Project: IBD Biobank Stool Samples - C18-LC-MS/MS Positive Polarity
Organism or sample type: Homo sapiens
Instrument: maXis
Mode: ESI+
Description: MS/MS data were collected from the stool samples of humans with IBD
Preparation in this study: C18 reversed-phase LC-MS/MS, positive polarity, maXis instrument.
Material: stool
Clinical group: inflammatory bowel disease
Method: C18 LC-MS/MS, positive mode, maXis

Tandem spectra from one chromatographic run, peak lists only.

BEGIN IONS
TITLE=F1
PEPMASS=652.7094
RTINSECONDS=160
129.0796 69
136.0519 44
147.0871 100
157.0344 41
185.0972 49
201.0885 57
215.1021 38
256.0857 66
260.1519 87
290.0675 38
361.0934 58
373.2169 49
434.0810 43
444.2407 50
END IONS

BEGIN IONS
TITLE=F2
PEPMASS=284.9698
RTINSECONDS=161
92.0326 17
108.0253 93
109.0282 8
129.9931 15
131.9893 4
155.9836 100
156.9866 5
157.9801 4
END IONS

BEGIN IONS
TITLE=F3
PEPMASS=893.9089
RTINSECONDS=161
126.0330 18
127.0161 27
138.0297 100
144.0397 16
145.0228 35
163.0314 21
168.0349 48
186.0425 41
202.0442 22
204.0497 95
331.0632 15
366.0732 29
457.1821 15
460.0878 22
END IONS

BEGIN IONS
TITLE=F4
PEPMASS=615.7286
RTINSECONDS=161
129.0783 38
136.0517 100
137.0524 16
159.0630 18
185.0551 16
201.0867 28
215.0994 27
229.1118 17
244.0855 29
249.1146 55
273.0680 21
341.1183 38
472.1890 50
613.2266 23
END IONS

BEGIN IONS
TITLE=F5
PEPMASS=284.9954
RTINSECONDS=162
92.0410 16
108.0351 100
109.0373 5
130.0050 12
132.0021 4
155.9975 97
156.9995 7
157.9931 3
END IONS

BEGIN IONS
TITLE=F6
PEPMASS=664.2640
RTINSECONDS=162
110.0611 100
120.0701 36
157.0465 51
174.0714 79
175.1027 27
185.0390 27
189.0699 32
202.0638 53
215.1187 27
217.0615 31
243.1110 29
259.0690 39
279.1085 27
346.0912 29
END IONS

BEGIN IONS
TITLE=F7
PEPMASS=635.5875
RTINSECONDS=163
110.0613 82
120.0694 65
157.0458 55
174.0714 66
175.1017 35
183.1325 33
185.1463 45
186.1075 30
199.0889 33
215.1190 100
227.0822 45
237.1132 29
260.0647 46
530.2291 31
END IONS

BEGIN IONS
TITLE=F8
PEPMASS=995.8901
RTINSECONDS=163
126.0430 18
202.0624 20
331.0939 19
460.1248 41
573.1966 24
768.3051 95
769.3082 32
888.3730 22
889.3760 18
922.3646 91
922.8681 100
923.3694 59
923.8640 24
995.8906 60
END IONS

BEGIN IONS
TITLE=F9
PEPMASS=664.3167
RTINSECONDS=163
110.0697 100
120.0790 62
129.0634 24
157.0586 33
159.0888 24
174.0848 51
175.1173 24
187.1047 24
189.0846 22
202.0804 39
215.1346 24
217.0798 24
259.0891 29
279.1295 24
END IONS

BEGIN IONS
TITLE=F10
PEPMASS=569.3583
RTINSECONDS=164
108.0432 10
156.0097 100
157.0126 6
182.1260 5
183.1106 10
187.1053 4
200.1369 26
210.1206 6
228.1313 19
229.1516 22
285.0177 78
286.0203 8
287.0146 21
341.2141 5
END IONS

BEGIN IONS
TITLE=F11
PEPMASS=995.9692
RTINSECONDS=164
126.0520 14
244.1229 12
460.1652 12
573.2424 15
671.3145 16
756.3995 12
768.3677 100
769.3696 21
888.4476 18
913.9333 12
922.4396 38
922.9454 29
923.4504 31
995.9635 17
END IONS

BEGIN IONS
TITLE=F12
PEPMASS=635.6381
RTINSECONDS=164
110.0710 43
120.0793 63
129.1001 56
136.0756 40
157.0590 30
159.0910 50
183.1481 27
185.1627 32
187.1038 27
201.1202 28
215.1367 100
243.1299 28
245.1081 37
286.1398 27
END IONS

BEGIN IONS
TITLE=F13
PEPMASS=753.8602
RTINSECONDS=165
120.0695 8
129.0912 13
136.0635 20
183.0942 7
183.1322 7
185.0734 8
197.1082 6
200.1208 20
228.1146 24
229.1342 100
230.1384 10
245.1044 7
299.1448 18
533.7312 8
END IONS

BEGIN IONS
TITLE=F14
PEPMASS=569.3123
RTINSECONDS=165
108.0343 13
120.0698 7
136.0638 9
155.9973 100
156.9998 6
159.0762 5
173.1121 5
183.0949 7
200.1219 16
228.1147 16
229.1340 14
284.9951 70
285.9980 7
286.9911 18
END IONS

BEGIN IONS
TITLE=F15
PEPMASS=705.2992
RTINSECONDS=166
110.0617 54
120.0699 75
129.0908 49
136.0623 46
159.0760 58
183.1331 100
186.0695 58
187.0909 33
205.0769 31
215.1183 36
217.0634 42
225.0983 37
229.1326 38
254.1270 34
END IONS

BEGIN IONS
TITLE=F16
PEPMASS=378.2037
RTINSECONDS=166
103.0429 15
120.0699 100
159.0774 27
169.1191 12
172.1009 19
180.0860 36
185.1446 15
197.1089 12
217.1156 38
218.1207 14
219.1306 22
279.1429 14
297.1734 13
347.0038 13
END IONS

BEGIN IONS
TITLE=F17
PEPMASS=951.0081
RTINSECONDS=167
110.0603 31
126.0450 35
138.0421 30
174.0716 66
184.0547 31
202.0645 100
204.0686 53
217.0624 37
247.1048 38
313.0855 40
314.0639 33
331.0962 39
361.1224 37
460.1234 74
END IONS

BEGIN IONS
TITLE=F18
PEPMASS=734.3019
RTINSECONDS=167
110.0614 58
120.0696 43
129.0907 53
136.0640 46
159.0756 58
183.1331 100
197.1103 26
201.1040 27
211.1243 33
215.1196 65
229.0952 46
229.1326 30
243.1128 29
325.1575 26
END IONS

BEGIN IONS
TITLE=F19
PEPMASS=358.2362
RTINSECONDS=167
127.0397 26
155.0313 30
172.0551 56
198.0669 19
199.1616 100
200.1651 17
201.1054 38
215.0975 16
227.1515 16
245.1622 45
270.0481 26
287.0723 33
337.1185 24
355.1281 17
END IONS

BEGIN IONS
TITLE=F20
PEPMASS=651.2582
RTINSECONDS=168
120.0687 77
129.0906 75
136.0632 100
159.0754 96
171.1331 56
173.1105 64
185.0760 76
187.0938 59
199.0915 68
200.1199 65
201.1047 80
229.0955 73
298.1491 75
445.2000 63
END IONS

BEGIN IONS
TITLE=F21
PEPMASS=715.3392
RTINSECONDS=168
157.1206 17
172.0573 32
185.1129 19
287.0752 100
288.0774 17
355.1321 23
358.1073 37
372.1572 21
400.1483 24
426.1631 15
443.1873 15
454.1568 15
471.1794 39
584.2549 14
END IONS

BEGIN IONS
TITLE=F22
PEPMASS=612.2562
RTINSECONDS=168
120.0710 37
129.0922 27
130.0542 31
136.0640 38
159.0778 59
171.1348 100
187.0922 26
197.1122 26
199.1286 28
235.0990 24
242.1305 37
243.1158 31
256.1243 38
412.1619 21
END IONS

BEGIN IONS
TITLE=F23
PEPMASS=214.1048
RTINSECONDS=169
92.0411 3
111.0478 3
131.0626 5
143.0592 4
156.0670 4
157.0762 17
158.0817 18
159.0867 3
167.0612 6
185.0675 16
186.0758 100
187.0795 24
188.0815 3
214.1051 31
END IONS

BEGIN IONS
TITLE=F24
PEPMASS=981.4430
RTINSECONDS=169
173.0783 23
229.1370 34
263.1148 21
355.1324 36
395.1232 22
412.1508 30
454.1939 19
622.2293 36
623.2227 33
640.2405 44
725.3223 29
753.3152 100
754.3182 37
981.4470 53
END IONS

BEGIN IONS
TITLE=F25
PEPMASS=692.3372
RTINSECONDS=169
120.0708 82
129.0909 91
136.0641 100
159.0749 56
187.0920 79
187.1273 45
197.1131 45
199.1645 45
201.1060 45
205.0822 40
215.1220 67
229.1351 42
263.1162 48
344.0897 62
END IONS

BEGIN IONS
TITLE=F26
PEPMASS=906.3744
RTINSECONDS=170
130.0546 23
159.0782 20
171.1354 46
199.1272 24
228.1152 51
229.1001 31
246.1248 51
256.1236 34
284.1160 59
412.1641 51
432.1838 13
529.2324 100
530.2348 30
906.3729 17
END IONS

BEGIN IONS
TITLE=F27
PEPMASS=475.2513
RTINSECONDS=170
120.0708 31
121.0737 4
129.0915 3
183.1360 3
201.1063 2
217.1164 3
219.1317 19
229.1359 100
230.1384 16
247.1255 4
263.1155 2
376.1924 2
END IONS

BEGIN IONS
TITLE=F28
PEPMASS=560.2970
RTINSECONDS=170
120.0710 25
183.1357 3
187.0927 100
188.0953 11
211.1277 4
233.1461 55
234.1483 9
261.1388 31
262.1415 10
300.1668 9
301.1697 3
374.2133 2
END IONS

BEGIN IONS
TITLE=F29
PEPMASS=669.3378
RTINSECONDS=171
120.0709 30
129.0909 59
136.0652 23
159.0788 100
160.0805 24
172.0569 28
185.1137 26
201.1073 33
215.1211 99
229.0998 19
287.0749 60
302.1279 23
355.1316 27
400.1501 20
END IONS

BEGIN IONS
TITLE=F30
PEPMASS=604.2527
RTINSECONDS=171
130.0539 76
136.0647 44
159.0789 100
171.0988 28
171.1351 82
173.1133 27
183.0967 26
187.0909 55
199.1270 28
228.1153 53
229.1021 34
256.1232 34
284.1138 36
301.0919 27
END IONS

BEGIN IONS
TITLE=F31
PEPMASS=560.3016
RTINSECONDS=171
120.0716 28
121.0741 3
129.0928 3
187.0938 100
188.0963 11
201.1071 2
211.1284 3
229.1366 3
233.1481 52
234.1509 8
261.1401 33
262.1436 7
300.1693 11
374.2177 3
END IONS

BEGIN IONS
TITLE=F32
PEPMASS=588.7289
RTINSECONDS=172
132.0915 85
157.1216 63
185.1144 40
201.1090 35
229.1009 27
245.1676 100
256.1106 37
287.0771 38
290.0958 47
355.1338 21
361.1269 72
434.1188 33
446.0437 22
462.1127 27
END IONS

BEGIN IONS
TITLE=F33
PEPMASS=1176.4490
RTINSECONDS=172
633.1636 32
731.1557 34
732.1599 24
748.1804 90
749.1791 33
844.2308 57
845.2319 26
861.2582 46
915.2656 40
932.2885 100
933.2903 40
1045.3632 52
1046.3671 31
1176.4504 61
END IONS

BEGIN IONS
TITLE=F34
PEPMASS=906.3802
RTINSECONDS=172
110.0623 30
130.0555 47
159.0797 57
171.1375 47
199.1293 50
228.1173 43
229.1018 31
246.1277 58
256.1264 35
284.1176 60
412.1680 56
512.2073 40
529.2344 100
798.3405 33
END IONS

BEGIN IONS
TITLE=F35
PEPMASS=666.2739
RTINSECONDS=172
120.0730 33
129.0928 24
130.0551 19
136.0654 22
159.0789 100
173.1151 13
215.1233 18
217.0636 16
229.1349 21
242.1271 15
244.1108 15
247.0887 14
306.1349 16
430.1741 15
END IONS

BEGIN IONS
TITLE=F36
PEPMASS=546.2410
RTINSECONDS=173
120.0701 8
130.0536 10
132.0679 18
144.0666 11
159.0772 100
160.0794 12
187.0687 10
201.1043 8
229.0967 8
274.0929 21
301.1265 35
302.0862 12
302.1289 7
318.1510 15
END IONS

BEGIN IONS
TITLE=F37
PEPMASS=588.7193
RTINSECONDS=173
120.0693 76
132.0900 82
133.0743 45
136.0636 59
157.1190 54
191.1005 45
199.1617 81
219.0931 71
227.1541 100
245.1622 52
247.0886 66
290.0859 48
361.1195 58
434.1143 58
END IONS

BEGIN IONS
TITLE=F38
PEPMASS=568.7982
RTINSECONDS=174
110.0606 37
120.0699 27
129.0896 78
133.0744 53
136.0629 42
159.0740 54
177.0964 36
183.0990 27
200.1221 26
215.1203 35
228.1151 33
229.1350 100
328.1569 30
343.1327 29
END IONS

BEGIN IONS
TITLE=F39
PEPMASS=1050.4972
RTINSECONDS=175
132.1016 22
157.1328 24
174.0875 30
185.1279 38
186.0764 13
201.1238 15
202.0821 36
204.0883 17
245.1848 100
246.1905 16
331.1225 15
376.1866 16
460.1661 28
675.3414 13
END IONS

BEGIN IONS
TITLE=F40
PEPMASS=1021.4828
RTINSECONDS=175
126.0574 21
132.1021 17
136.0768 19
157.0576 15
157.1345 24
158.1368 17
159.0912 23
174.0877 32
185.1290 40
186.1319 19
202.0833 19
245.1862 100
260.0832 17
825.6955 15
END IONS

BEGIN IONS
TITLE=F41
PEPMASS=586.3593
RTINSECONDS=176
120.0829 51
129.1040 100
173.1309 76
183.1133 39
200.1420 31
201.1266 40
217.1364 32
227.1060 30
229.1576 41
242.1541 75
245.1323 34
260.2033 39
299.1453 72
312.1593 31
END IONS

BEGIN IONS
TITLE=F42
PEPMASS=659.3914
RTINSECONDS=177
120.0818 65
129.1049 75
133.0873 79
136.0773 47
144.0783 39
159.0942 46
173.1320 32
177.1142 61
181.0990 25
215.1433 100
229.1256 29
235.1055 25
249.1615 26
341.1538 26
END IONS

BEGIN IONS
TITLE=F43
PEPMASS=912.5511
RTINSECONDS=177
136.0790 42
173.1319 47
201.1237 55
202.0866 65
215.1427 64
261.1253 41
365.1494 51
397.2121 50
415.2255 60
514.2946 70
609.3685 38
627.3790 54
698.4183 100
779.4176 39
END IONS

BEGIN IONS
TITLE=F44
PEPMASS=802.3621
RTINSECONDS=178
228.1274 17
229.1113 14
246.1359 24
256.1364 33
274.1103 19
284.1303 55
285.1336 11
315.1358 9
371.1591 9
412.1843 45
413.1855 11
529.2592 100
530.2631 28
802.3617 9
END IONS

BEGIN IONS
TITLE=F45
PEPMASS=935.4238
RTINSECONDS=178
159.0856 32
228.1275 28
229.1109 27
246.1362 60
256.1358 27
284.1310 55
285.1338 23
336.1908 19
412.1836 70
529.2591 100
530.2602 38
708.3085 26
807.3727 93
808.3748 33
END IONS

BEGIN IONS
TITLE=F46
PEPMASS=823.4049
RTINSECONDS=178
120.0768 30
159.0859 21
200.1330 84
215.1323 87
228.1262 100
250.1105 42
278.1043 41
295.1353 24
302.1611 45
375.1893 79
391.1826 21
522.2498 27
598.3376 20
609.2811 40
END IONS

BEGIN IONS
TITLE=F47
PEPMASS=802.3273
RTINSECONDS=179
159.0798 12
217.1019 25
228.1167 16
229.1009 20
246.1254 28
256.1249 37
274.0981 23
284.1180 67
285.1216 13
315.1216 13
412.1667 47
413.1693 11
529.2360 100
530.2395 28
END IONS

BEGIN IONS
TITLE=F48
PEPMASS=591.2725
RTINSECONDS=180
343.1400 100
344.1458 45
345.1484 6
466.1975 6
467.2048 5
468.2126 9
469.2189 5
591.2712 12
END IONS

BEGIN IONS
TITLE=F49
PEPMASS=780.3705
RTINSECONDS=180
120.0721 59
133.0765 28
136.0651 23
187.0925 67
188.0956 21
221.0761 32
318.1564 36
368.1310 76
431.2308 28
453.2122 43
481.2082 45
566.2883 37
594.2822 48
780.3797 100
END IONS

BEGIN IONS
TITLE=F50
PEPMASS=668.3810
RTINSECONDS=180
143.1085 13
171.1006 20
225.1459 12
228.1177 14
229.1384 100
230.1393 23
242.1688 11
284.1718 14
299.1812 14
327.1781 26
338.2171 15
341.1926 33
412.2583 19
440.2521 18
END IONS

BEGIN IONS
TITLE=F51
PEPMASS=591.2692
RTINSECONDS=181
343.1385 100
344.1439 49
345.1464 6
466.1945 6
467.2008 5
468.2092 7
469.2162 4
591.2686 13
END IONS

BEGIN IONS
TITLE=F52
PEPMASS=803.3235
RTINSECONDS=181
212.0851 56
217.0993 20
228.1154 20
229.0989 27
246.1245 25
256.1241 41
274.0941 20
284.1153 45
285.1180 20
359.1424 27
412.1629 44
490.2242 64
529.2324 100
530.2349 35
END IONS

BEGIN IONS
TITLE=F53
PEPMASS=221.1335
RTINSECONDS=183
110.0582 37
115.0530 18
119.0819 19
146.0984 18
147.0780 30
149.0928 74
150.0885 25
151.0965 18
163.1093 43
165.1084 21
166.1189 100
167.1197 20
190.1307 20
206.1538 29
END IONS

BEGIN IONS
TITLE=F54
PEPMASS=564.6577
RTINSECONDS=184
102.0653 83
120.0759 21
124.0787 39
129.0994 21
133.0844 100
136.0744 25
144.0735 26
175.0931 27
177.1053 45
221.1289 40
229.1485 27
299.1312 17
336.1173 18
355.1937 18
END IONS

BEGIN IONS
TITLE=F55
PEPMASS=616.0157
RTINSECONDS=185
102.0668 21
124.0784 32
133.0837 100
134.0844 22
136.0751 16
144.0753 41
146.0901 29
166.0887 29
177.1093 86
188.1009 18
200.1381 24
221.1333 23
256.1395 20
614.3359 50
END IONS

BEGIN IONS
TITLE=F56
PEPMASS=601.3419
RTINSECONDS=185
102.0677 49
129.0997 26
133.0841 85
144.0745 57
146.0941 51
151.0520 29
166.0857 67
177.1085 100
188.1045 25
221.1352 30
229.1528 44
271.1362 25
343.1633 25
393.2007 34
END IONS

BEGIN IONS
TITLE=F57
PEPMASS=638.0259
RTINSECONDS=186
102.0638 34
124.0767 31
131.0643 11
133.0814 100
144.0729 19
146.0885 21
155.0951 22
166.0837 15
175.0875 9
177.1042 66
188.0982 12
196.0777 11
221.1339 22
232.1181 10
END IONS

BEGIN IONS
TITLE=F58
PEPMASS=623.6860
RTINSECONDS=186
102.0641 3
133.0810 5
177.1054 3
393.9549 4
413.9594 3
455.9697 3
475.9759 4
477.9701 6
539.9869 13
557.9961 5
622.0062 100
END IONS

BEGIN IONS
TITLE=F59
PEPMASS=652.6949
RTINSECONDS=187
102.0640 65
124.0755 46
131.0661 17
133.0813 100
134.0837 16
144.0717 22
146.0879 35
155.0927 32
159.0885 16
166.0839 22
177.1062 54
188.0969 13
210.1079 18
221.1298 17
END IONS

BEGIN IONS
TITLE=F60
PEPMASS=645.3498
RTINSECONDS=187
102.0626 55
124.0746 44
133.0803 100
134.0838 22
136.0724 19
144.0722 50
146.0901 28
148.0296 19
155.0904 32
166.0829 24
177.1076 73
188.0934 26
228.1236 21
643.3271 18
END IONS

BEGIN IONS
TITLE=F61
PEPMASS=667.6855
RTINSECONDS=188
102.0598 26
124.0723 21
129.0934 11
133.0764 100
144.0662 16
146.0827 29
155.0878 31
166.0743 14
168.0939 9
177.1000 22
188.0865 18
215.1226 8
221.1231 14
240.1227 9
END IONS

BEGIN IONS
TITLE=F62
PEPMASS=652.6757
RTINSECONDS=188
120.0729 37
124.0703 25
129.0955 21
133.0759 100
136.0619 21
144.0629 36
146.0819 25
166.0797 22
177.0995 56
215.1192 24
221.1183 28
303.1515 20
306.1280 23
329.0338 19
END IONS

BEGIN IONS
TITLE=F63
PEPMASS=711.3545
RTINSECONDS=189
102.0571 39
117.0795 9
124.0679 32
133.0725 100
144.0625 20
146.0799 19
155.0830 27
166.0739 13
177.0947 71
178.0995 15
188.0853 12
199.1051 11
221.1149 16
377.1149 9
END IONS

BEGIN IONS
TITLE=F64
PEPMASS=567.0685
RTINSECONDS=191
102.0639 50
124.0763 48
131.0643 8
133.0815 100
134.0836 10
144.0706 18
146.0893 24
152.0532 9
155.0946 25
160.0405 8
166.0847 11
168.1013 13
177.1060 54
221.1314 11
END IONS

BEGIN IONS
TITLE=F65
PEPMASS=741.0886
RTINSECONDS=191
102.0641 50
124.0778 45
126.0509 19
129.0967 48
133.0819 100
141.0600 24
144.0723 28
146.0898 29
155.0907 22
166.0831 29
177.1056 63
178.1100 19
221.1310 35
299.1257 20
END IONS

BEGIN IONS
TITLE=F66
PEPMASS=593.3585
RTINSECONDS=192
102.0671 23
124.0812 33
133.0862 100
144.0778 35
146.0939 29
147.0370 9
155.0991 11
166.0900 22
177.1127 67
188.1060 10
221.1372 9
343.1686 9
393.2046 10
481.2661 9
END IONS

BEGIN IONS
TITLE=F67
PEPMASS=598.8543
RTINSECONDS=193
102.0683 38
124.0811 42
133.0865 100
138.0329 7
144.0784 11
146.0948 19
155.0987 18
166.0902 15
168.1083 9
177.1130 54
188.1024 7
199.1258 10
221.1387 15
232.1306 7
END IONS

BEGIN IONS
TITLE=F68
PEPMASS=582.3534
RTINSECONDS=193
102.0683 37
124.0816 17
133.0871 100
138.0334 19
144.0782 18
146.0934 18
155.0994 19
160.0425 14
166.0915 34
168.1078 14
177.1117 55
182.0596 13
347.1427 13
437.2431 15
END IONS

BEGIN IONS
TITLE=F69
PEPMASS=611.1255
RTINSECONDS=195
102.0687 52
111.0750 10
124.0825 44
133.0876 100
144.0794 21
146.0950 26
155.1014 14
166.0909 16
168.1087 10
177.1145 51
182.0609 8
199.1306 11
219.1253 8
221.1412 15
END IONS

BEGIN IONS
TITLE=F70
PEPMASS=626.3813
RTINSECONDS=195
102.0684 42
124.0825 43
133.0873 100
138.0326 12
144.0792 28
146.0954 21
147.0408 10
155.0998 23
166.0920 16
177.1150 67
188.1057 21
221.1404 22
623.0413 28
624.0438 18
END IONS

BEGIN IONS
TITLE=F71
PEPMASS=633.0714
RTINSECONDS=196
102.0573 39
117.0808 7
124.0687 41
133.0735 100
144.0637 16
146.0804 24
155.0836 16
166.0733 10
168.0912 7
177.0954 49
188.0846 6
221.1187 10
232.1050 8
393.1721 7
END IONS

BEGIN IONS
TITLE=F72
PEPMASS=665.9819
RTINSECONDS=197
102.0418 52
124.0490 49
131.0351 9
133.0526 100
134.0564 12
144.0405 13
146.0568 30
155.0599 21
166.0463 16
168.0645 11
175.0497 8
177.0668 63
188.0556 11
221.0838 12
END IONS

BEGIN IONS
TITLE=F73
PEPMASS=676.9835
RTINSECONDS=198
102.0415 40
113.0310 8
124.0488 41
131.0371 6
133.0524 100
134.0554 7
144.0402 15
146.0565 30
155.0597 21
166.0466 11
168.0638 11
177.0676 61
188.0549 7
221.0829 15
END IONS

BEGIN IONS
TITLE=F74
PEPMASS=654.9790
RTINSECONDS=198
102.0420 50
124.0488 44
129.0717 12
133.0527 100
144.0402 14
146.0578 22
155.0592 38
166.0486 11
168.0643 13
175.0505 10
177.0670 43
182.0133 11
210.0636 11
221.0819 17
END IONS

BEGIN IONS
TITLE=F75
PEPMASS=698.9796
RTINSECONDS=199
102.0397 47
124.0465 43
131.0326 7
133.0500 100
134.0540 8
144.0376 17
146.0536 27
155.0574 15
166.0455 9
168.0605 8
177.0638 57
188.0529 10
210.0588 7
221.0780 15
END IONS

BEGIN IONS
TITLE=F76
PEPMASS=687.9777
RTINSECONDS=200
102.0403 62
113.0276 8
117.0598 11
124.0467 56
133.0499 100
134.0528 14
144.0378 14
146.0540 27
155.0578 26
166.0434 15
168.0613 12
177.0641 55
199.0708 13
221.0786 12
END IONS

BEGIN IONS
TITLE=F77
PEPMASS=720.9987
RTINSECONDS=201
102.0413 49
111.0451 9
117.0605 8
124.0487 52
133.0518 100
144.0402 16
146.0558 35
155.0595 21
166.0469 11
168.0640 8
175.0503 10
177.0666 49
190.0700 7
221.0821 11
END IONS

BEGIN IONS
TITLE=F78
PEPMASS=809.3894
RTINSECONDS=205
102.0864 47
117.1135 8
124.1045 34
133.1114 100
144.1045 16
146.1220 27
155.1281 21
166.1220 13
168.1383 11
175.1279 10
177.1458 79
190.1560 9
199.1635 10
221.1797 17
END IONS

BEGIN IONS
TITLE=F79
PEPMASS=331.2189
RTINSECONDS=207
150.1055 13
211.1377 20
212.1416 17
225.1150 32
226.1148 14
227.1290 17
239.1286 38
240.1369 23
254.1342 19
271.1561 58
281.1476 19
285.1351 12
299.1541 100
300.1548 24
END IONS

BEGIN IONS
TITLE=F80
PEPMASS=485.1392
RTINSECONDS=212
102.0355 100
124.0409 57
131.0182 32
133.0445 96
137.0164 43
139.0064 32
144.0291 62
146.0480 37
146.9945 41
159.9932 35
175.0282 33
177.0544 82
232.9959 34
359.0743 32
END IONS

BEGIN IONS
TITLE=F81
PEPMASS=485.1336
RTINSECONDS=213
102.0343 100
124.0390 43
131.0208 35
133.0415 78
137.9861 51
146.0471 43
152.0068 28
159.9927 37
174.0134 58
177.0530 87
181.9992 27
196.0186 39
204.9485 32
425.0727 27
END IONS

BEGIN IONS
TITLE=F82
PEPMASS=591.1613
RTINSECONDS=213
102.0334 44
124.0386 43
133.0419 100
134.0461 13
144.0281 38
146.0443 39
146.9883 15
155.0470 20
159.9920 16
166.0348 19
177.0533 52
188.0378 15
196.0185 20
221.0648 15
END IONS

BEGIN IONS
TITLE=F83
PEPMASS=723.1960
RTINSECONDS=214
102.0329 59
124.0390 39
131.0263 18
133.0421 100
137.0162 16
144.0294 39
146.0442 37
155.0485 25
166.0341 37
177.0532 73
178.0571 20
188.0412 25
219.0433 18
221.0659 21
END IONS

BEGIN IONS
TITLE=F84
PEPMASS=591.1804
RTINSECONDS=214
102.0372 51
124.0429 56
133.0457 100
137.9909 12
144.0331 31
146.0497 36
146.9949 12
151.0125 13
155.0521 16
159.9973 19
166.0398 33
177.0596 74
188.0455 20
221.0720 12
END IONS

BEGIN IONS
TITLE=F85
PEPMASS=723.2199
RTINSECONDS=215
102.0376 35
124.0427 71
133.0457 100
144.0332 27
146.0478 45
152.0157 21
166.0398 23
177.0588 78
188.0466 51
210.0538 29
212.0665 20
221.0717 35
262.0427 24
299.0512 28
END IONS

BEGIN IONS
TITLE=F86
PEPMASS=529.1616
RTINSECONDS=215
102.0356 50
124.0434 31
133.0456 100
137.0220 41
137.9899 34
146.0502 36
146.9942 21
152.0128 37
159.9979 39
166.0383 22
174.0209 27
177.0578 48
196.0255 47
251.0073 24
END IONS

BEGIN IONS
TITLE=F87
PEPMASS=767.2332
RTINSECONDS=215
102.0374 33
124.0436 31
133.0462 100
137.9918 17
144.0330 34
146.0497 26
155.0507 19
166.0394 32
168.0551 23
177.0589 58
178.0636 14
188.0480 22
210.0534 15
221.0719 24
END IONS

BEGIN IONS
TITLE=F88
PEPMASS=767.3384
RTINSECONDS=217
102.0512 58
124.0597 64
133.0635 76
144.0529 39
146.0688 36
147.0164 18
152.0329 21
160.0197 32
166.0598 41
175.0640 26
177.0842 100
181.0761 20
221.1028 35
257.0580 18
END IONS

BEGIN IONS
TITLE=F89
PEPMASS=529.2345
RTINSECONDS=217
102.0507 99
117.0712 27
124.0611 35
133.0652 100
144.0532 31
146.0692 44
152.0358 25
155.0747 23
177.0835 58
188.0715 22
196.0539 28
204.0410 23
221.1005 26
233.0308 33
END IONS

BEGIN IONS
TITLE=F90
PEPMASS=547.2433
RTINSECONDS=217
102.0502 81
124.0611 39
133.0636 100
138.0098 24
144.0529 30
146.0688 30
147.0145 24
152.0363 23
160.0193 24
166.0616 24
177.0835 46
196.0529 25
221.1028 30
233.0318 26
END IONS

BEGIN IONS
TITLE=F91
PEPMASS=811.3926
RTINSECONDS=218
102.0565 22
124.0648 35
133.0695 100
144.0583 37
146.0766 39
155.0779 21
166.0696 38
168.0868 15
177.0914 53
182.0374 23
188.0817 25
199.1016 17
221.1112 19
232.1028 24
END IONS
